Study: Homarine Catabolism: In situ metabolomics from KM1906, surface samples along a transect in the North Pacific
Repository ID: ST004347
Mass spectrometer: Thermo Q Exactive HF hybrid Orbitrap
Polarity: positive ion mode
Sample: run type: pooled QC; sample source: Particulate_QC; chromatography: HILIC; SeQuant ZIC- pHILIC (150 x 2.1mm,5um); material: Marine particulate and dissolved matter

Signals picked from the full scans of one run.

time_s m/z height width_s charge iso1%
5 84.045 1.8e5 6 - -
5 108.045 1.3e5 6 - -
5 143.107 9.5e4 7 - -
5 153.091 8.5e4 7 - -
5 118.123 2.1e5 3 - -
5 174.113 2.1e5 4 - -
5 98.061 1.9e5 3 - -
5 71.050 1.7e5 5 - -
7 102.034 2.4e5 4 - -
7 115.076 1.4e5 5 - -
7 177.055 1.4e5 14 - -
7 68.050 1.0e5 10 - -
7 81.071 8.4e4 4 - -
8 286.117 2.3e5 33 - -
8 133.134 1.2e5 4 - -
8 288.113 9.6e4 20 - -
8 97.065 5.5e4 11 - -
9 479.220 1.7e5 4 - -
9 117.114 1.0e5 5 - -
9 95.019 9.8e4 14 - -
9 381.099 7.1e4 6 - -
9 145.170 6.8e4 5 - -
9 371.327 4.1e4 71 - -
9 184.038 4.1e4 34 - -
10 382.130 2.1e5 14 - -
10 408.146 1.9e5 7 - -
10 436.178 1.7e5 5 - -
10 407.114 1.1e5 6 - -
10 454.188 1.1e5 5 - -
10 452.172 1.0e5 5 - -
10 274.274 1.0e5 321 - -
10 270.148 8.0e4 6 - -
10 312.229 7.9e4 7 - -
10 257.153 7.3e4 14 - -
10 66.035 6.3e4 12 - -
11 329.280 5.5e4 6 - -
11 150.128 3.8e4 12 - -
11 172.153 3.6e4 37 - -
12 397.142 3.3e4 7 - -
13 108.081 1.1e5 27 - -
13 436.343 9.9e4 85 - -
13 382.083 9.3e4 41 - -
13 137.107 8.8e4 13 - -
13 130.065 5.6e4 23 - -
13 136.076 5.1e4 8 - -
13 273.254 5.1e4 18 - -
13 149.014 4.6e4 14 - -
13 144.077 4.1e4 24 - -
13 432.388 3.8e4 23 - -
14 427.141 8.5e4 27 - -
14 140.143 7.0e4 38 - -
14 460.270 4.0e4 14 - -
14 144.081 3.8e4 36 - -
14 104.037 3.0e4 105 - -
15 285.201 9.4e4 77 - -
15 115.964 3.8e4 30 - -
16 141.983 6.4e4 89 - -
16 60.058 3.4e4 21 - -
16 154.123 2.9e4 37 - -
17 354.099 1.7e5 81 - -
17 62.982 3.6e4 42 - -
17 179.064 3.3e4 37 - -
17 437.346 3.1e4 13 - -
18 196.081 3.4e4 21 - -
18 260.151 3.0e4 10 - -
19 136.022 8.9e4 95 - -
19 74.061 7.9e4 34 - -
19 255.075 4.7e4 32 - -
20 384.978 3.7e4 16 - -
20 158.097 3.0e4 34 - -
20 428.276 3.4e4 73 - -
21 106.066 3.0e4 13 - -
22 358.201 8.6e4 125 - -
22 195.088 5.3e4 34 - -
22 158.986 3.2e4 28 - -
23 338.056 8.0e4 78 - -
24 139.988 1.6e5 106 - -
24 62.061 1.0e5 16 - -
24 241.059 1.0e5 78 - -
24 398.994 5.0e4 26 - -
24 198.128 4.2e4 37 - -
24 227.346 3.8e4 14 - -
24 169.002 3.7e4 21 - -
24 218.211 3.4e4 73 - -
27 246.243 3.4e4 17 - -
28 357.967 3.8e4 85 - -
29 141.113 9.2e4 30 - -
29 270.038 4.7e4 77 - -
29 383.114 3.5e4 80 - -
29 227.342 3.2e4 12 - -
32 114.559 3.8e4 29 - -
33 156.991 5.7e4 166 - -
35 209.013 6.9e4 94 - -
36 125.071 2.1e5 37 - -
36 122.547 3.2e4 37 - -
37 94.546 5.5e4 24 - -
38 207.018 1.4e5 178 - -
39 178.986 8.7e4 127 - -
42 191.111 3.0e4 76 - -
43 384.146 3.8e4 70 - -
44 98.097 2.4e5 12 - -
44 141.113 8.9e4 12 - -
44 310.061 3.9e4 66 - -
44 94.547 3.8e4 11 - -
44 227.338 2.9e4 9 - -
46 186.953 3.5e4 41 - -
47 419.315 4.0e4 13 - -
47 400.888 3.5e4 53 - -
50 251.985 4.2e4 63 - -
51 339.088 7.6e4 71 - -
55 193.002 1.2e5 173 - -
55 261.121 3.1e4 84 - -
56 294.952 4.8e4 77 - -
57 112.062 9.6e4 23 - -
57 141.113 9.0e4 28 - -
57 93.045 3.0e4 51 - -
57 98.097 2.1e5 88 - -
57 96.056 3.3e4 37 - -
59 709.516 3.9e4 51 - -
59 216.095 3.9e4 45 - -
60 475.298 4.1e4 65 - -
60 227.331 3.2e4 27 - -
62 180.982 3.8e4 86 - -
62 493.328 3.2e4 39 - -
65 663.454 3.0e4 69 - -
67 194.997 4.9e4 113 - -
68 313.996 4.8e4 81 - -
68 181.015 4.1e4 123 - -
69 680.481 3.6e4 41 - -
69 314.148 3.0e4 35 - -
72 294.206 3.4e4 28 - -
72 234.185 3.2e4 97 - -
73 227.325 3.0e4 20 - -
74 94.546 5.4e4 9 - -
76 332.186 3.1e4 40 - -
77 392.288 5.2e4 128 - -
77 198.149 3.1e4 35 - -
79 141.113 7.0e4 6 - -
79 396.916 3.1e4 61 - -
80 357.099 4.0e4 28 - -
84 335.011 1.5e5 6 - -
84 164.971 3.4e4 125 - -
84 391.073 3.1e4 4 - -
87 330.174 3.3e4 6 - -
87 241.003 3.3e4 14 - -
88 334.238 8.0e4 8 - -
88 169.086 6.9e4 6 - -
88 280.157 6.3e4 5 - -
88 302.142 4.4e4 5 - -
88 420.274 4.0e4 8 - -
88 314.269 3.4e4 6 - -
89 336.253 2.5e5 6 1 22
89 289.180 1.5e5 10 1 20
89 299.162 1.2e5 6 - -
89 297.206 1.0e5 7 1 26
89 406.295 8.6e4 9 - -
89 338.269 5.7e4 9 - -
89 358.295 4.8e4 9 - -
89 288.217 4.2e4 26 - -
89 318.243 3.9e4 5 - -
89 340.248 3.1e4 9 - -
90 356.243 1.1e5 8 - -
90 342.264 8.2e4 7 - -
90 378.264 6.2e4 9 - -
90 279.196 5.5e4 17 - -
90 428.337 3.5e4 9 - -
91 324.217 1.1e5 12 - -
91 311.186 9.3e4 7 - -
91 303.232 4.2e4 9 - -
91 319.227 3.9e4 9 - -
91 314.233 3.6e4 14 - -
91 370.295 1.7e5 11 1 24
91 422.290 1.1e5 10 1 20
91 415.211 1.1e5 9 - -
91 243.183 1.1e5 13 2 34
91 344.243 1.0e5 11 - -
91 394.259 1.0e5 11 1 22
91 271.169 7.3e4 15 - -
91 315.196 7.1e4 10 - -
91 325.216 6.7e4 9 - -
91 357.204 5.0e4 11 - -
91 117.070 3.6e4 17 - -
91 382.296 3.0e4 10 - -
91 292.199 3.0e4 10 - -
92 277.180 2.3e5 8 1 18
92 299.201 2.1e5 9 - -
92 317.211 1.8e5 12 1 26
92 112.076 1.8e5 216 - -
92 275.201 1.6e5 10 - -
92 337.237 1.2e5 11 - -
92 325.237 1.2e5 16 1 16
92 307.227 9.4e4 10 - -
92 343.227 5.4e4 10 - -
92 355.248 4.9e4 9 - -
92 350.233 4.3e4 10 - -
92 328.249 4.2e4 12 - -
92 366.228 4.2e4 12 - -
92 255.175 3.9e4 7 - -
92 287.164 3.8e4 14 - -
92 302.233 3.5e4 13 - -
